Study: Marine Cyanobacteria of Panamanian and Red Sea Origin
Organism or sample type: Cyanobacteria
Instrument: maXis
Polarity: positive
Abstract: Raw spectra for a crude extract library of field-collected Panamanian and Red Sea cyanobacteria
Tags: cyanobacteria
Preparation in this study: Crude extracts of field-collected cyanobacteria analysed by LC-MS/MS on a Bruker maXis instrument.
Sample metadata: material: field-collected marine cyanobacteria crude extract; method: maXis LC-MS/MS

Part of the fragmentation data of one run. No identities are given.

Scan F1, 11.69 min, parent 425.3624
95.087 44
109.107 47
123.044 45
131.084 62
159.115 63
175.113 68
183.104 50
185.965 51
215.144 50
271.204 49
367.305 48
376.293 42
411.360 162
425.359 999

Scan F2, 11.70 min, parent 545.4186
210.189 26
274.120 54
293.137 24
333.170 26
399.303 24
416.128 37
419.274 77
542.357 42
542.445 28
542.491 26
543.317 31
543.368 86
543.480 27
545.417 999

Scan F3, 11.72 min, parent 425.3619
109.100 43
123.117 49
135.079 47
147.117 46
155.091 35
157.099 52
183.115 46
185.132 47
201.167 62
253.196 44
393.346 52
411.359 83
423.217 36
425.359 999

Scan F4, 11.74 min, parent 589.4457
142.056 37
175.034 29
211.061 46
221.113 30
313.273 43
337.163 36
463.301 30
479.251 55
481.271 49
535.307 29
571.524 29
574.520 56
587.433 37
589.442 999

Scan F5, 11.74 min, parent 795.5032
146.116 107
262.252 79
367.205 79
451.306 79
475.376 77
493.276 532
495.280 96
543.293 222
637.824 78
667.390 116
792.550 86
793.527 102
793.582 88
795.502 999

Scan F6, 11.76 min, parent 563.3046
434.211 41
435.254 102
436.254 39
447.215 60
461.234 32
462.231 35
507.269 59
535.270 132
535.302 119
536.299 40
537.308 44
561.285 67
561.399 50
563.302 999

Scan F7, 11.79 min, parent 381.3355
356.263 53
378.360 54
379.183 46
379.377 82
381.334 999

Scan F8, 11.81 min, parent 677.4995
157.081 19
186.083 20
193.086 31
193.149 19
204.082 19
214.115 17
237.072 47
239.089 28
279.087 25
287.147 29
505.279 18
674.453 25
675.460 35
677.494 999

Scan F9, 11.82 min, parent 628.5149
105.076 401
133.082 579
264.246 414
295.123 473
359.201 388
390.251 453
485.345 999
486.353 460
611.485 453
625.288 585
625.485 447
626.359 940
626.859 900
628.518 835

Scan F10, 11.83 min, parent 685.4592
146.115 115
251.090 87
284.302 149
301.125 91
357.058 90
512.499 167
513.493 116
593.261 104
682.323 98
682.984 164
683.421 101
683.460 129
683.604 100
685.452 999

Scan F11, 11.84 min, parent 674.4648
178.106 194
294.138 370
297.187 219
335.218 290
390.252 214
395.142 203
403.225 189
421.234 257
422.266 205
587.394 257
656.515 197
671.488 487
672.538 775
674.459 999

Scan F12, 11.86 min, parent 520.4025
121.069 78
149.097 185
163.109 154
173.107 73
190.121 184
250.145 324
251.154 118
271.152 118
278.141 139
280.142 90
297.152 104
397.298 106
518.415 117
520.398 999
